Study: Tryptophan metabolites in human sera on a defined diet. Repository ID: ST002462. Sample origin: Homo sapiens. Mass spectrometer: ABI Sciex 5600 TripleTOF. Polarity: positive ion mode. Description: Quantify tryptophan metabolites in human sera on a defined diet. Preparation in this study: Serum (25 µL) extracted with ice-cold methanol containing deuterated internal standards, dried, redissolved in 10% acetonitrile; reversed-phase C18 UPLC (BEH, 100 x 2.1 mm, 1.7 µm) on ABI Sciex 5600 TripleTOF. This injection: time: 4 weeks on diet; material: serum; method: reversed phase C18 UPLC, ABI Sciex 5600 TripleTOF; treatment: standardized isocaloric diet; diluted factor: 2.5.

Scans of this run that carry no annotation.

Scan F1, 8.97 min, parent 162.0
**++ [5-20%]** 58.9	63.0
**+++ [20-100%]** 57.9	98.9	99.9

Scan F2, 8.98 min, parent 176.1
**++ [5-20%]** 89.9	157.9
**+++ [20-100%]** 55.9	55.9	56.9	72.9	105.0	116.9	117.9

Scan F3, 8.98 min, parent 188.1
**++ [5-20%]** 55.9	57.9	59.9	67.0	93.0	100.9	106.0	187.8
**+++ [20-100%]** 55.0	72.9	92.0	97.9	102.9	188.0

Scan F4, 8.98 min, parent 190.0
**+++ [20-100%]** 55.9	190.0

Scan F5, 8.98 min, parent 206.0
**+++ [20-100%]** 72.9

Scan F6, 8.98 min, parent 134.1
**++ [5-20%]** 57.9
**+++ [20-100%]** 57.9	74.9	77.0

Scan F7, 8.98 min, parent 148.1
**+++ [20-100%]** 51.0	75.0

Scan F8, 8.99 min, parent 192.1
**+++ [20-100%]** 55.9	72.9	91.0	100.9	145.9	174.0	192.0

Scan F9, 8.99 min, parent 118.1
**++ [5-20%]** 57.9	72.0	76.9	89.9
**+++ [20-100%]** 55.9	58.0	59.0	59.9	71.9	72.9	76.9	118.0

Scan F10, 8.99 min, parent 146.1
**++ [5-20%]** 57.9	65.0	100.9	146.0
**+++ [20-100%]** 55.9	56.9	59.9	72.9	100.9	100.9

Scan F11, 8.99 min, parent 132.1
**++ [5-20%]** 71.9	90.9
**+++ [20-100%]** 55.9	56.9	62.9	63.0	72.9	72.9	73.9	90.9

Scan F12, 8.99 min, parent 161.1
**++ [5-20%]** 55.9	56.9	115.0
**+++ [20-100%]** 56.9	72.9	73.9	77.0	84.9	84.9	115.9	161.0

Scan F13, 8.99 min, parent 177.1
**+ [0-5%]** 114.9	116.9
**++ [5-20%]** 72.7	89.9	89.9	106.0	158.9
**+++ [20-100%]** 55.9	56.9	71.9	72.9	94.9	96.9	117.9

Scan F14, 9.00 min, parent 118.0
**++ [5-20%]** 56.9	57.9	59.0
**+++ [20-100%]** 55.9	58.0	59.9	71.9	72.9	76.9	118.0

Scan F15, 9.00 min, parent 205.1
**++ [5-20%]** 55.9
**+++ [20-100%]** 100.9	107.0	131.0	205.1

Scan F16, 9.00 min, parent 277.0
**++ [5-20%]** 91.0	172.8
**+++ [20-100%]** 111.8	277.0	277.0	277.0

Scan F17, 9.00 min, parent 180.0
**+++ [20-100%]** 68.0	91.0	180.0	180.0

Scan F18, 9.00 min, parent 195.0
**+++ [20-100%]** 77.0	135.0

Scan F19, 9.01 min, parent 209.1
**++ [5-20%]** 72.9	111.0	132.9	150.8	160.8
**+++ [20-100%]** 71.9	132.8	149.8	167.8

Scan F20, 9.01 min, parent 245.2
**++ [5-20%]** 55.9
**+++ [20-100%]** 200.1

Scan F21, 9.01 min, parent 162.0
**++ [5-20%]** 72.9	89.0
**+++ [20-100%]** 55.9	57.9	147.0

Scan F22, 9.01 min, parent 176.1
**+++ [20-100%]** 55.9	72.9	133.9	148.0	157.9

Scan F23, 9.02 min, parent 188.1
**++ [5-20%]** 56.9	59.9	72.9	93.0	106.0	132.0
**+++ [20-100%]** 55.9	92.0	101.9

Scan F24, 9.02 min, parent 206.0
**+++ [20-100%]** 55.9	72.9

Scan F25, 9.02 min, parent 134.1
**+++ [20-100%]** 57.9	74.9

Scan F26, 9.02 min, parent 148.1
**+++ [20-100%]** 65.0	75.0	91.0	103.0	148.0

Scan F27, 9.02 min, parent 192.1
**+++ [20-100%]** 51.9	55.9	56.9	72.9

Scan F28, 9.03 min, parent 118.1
**++ [5-20%]** 56.9	57.9	59.0	76.7	118.0
**+++ [20-100%]** 55.9	58.0	59.9	71.9	72.9	76.9

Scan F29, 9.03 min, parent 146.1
**++ [5-20%]** 72.0	100.9	100.9	100.9	104.9
**+++ [20-100%]** 55.9	56.9	59.9	71.9	72.9	146.0

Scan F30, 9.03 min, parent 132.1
**+ [0-5%]** 90.9
**++ [5-20%]** 55.9	55.9	62.9	62.9	73.9	73.9	88.0
**+++ [20-100%]** 56.9	71.9	72.9
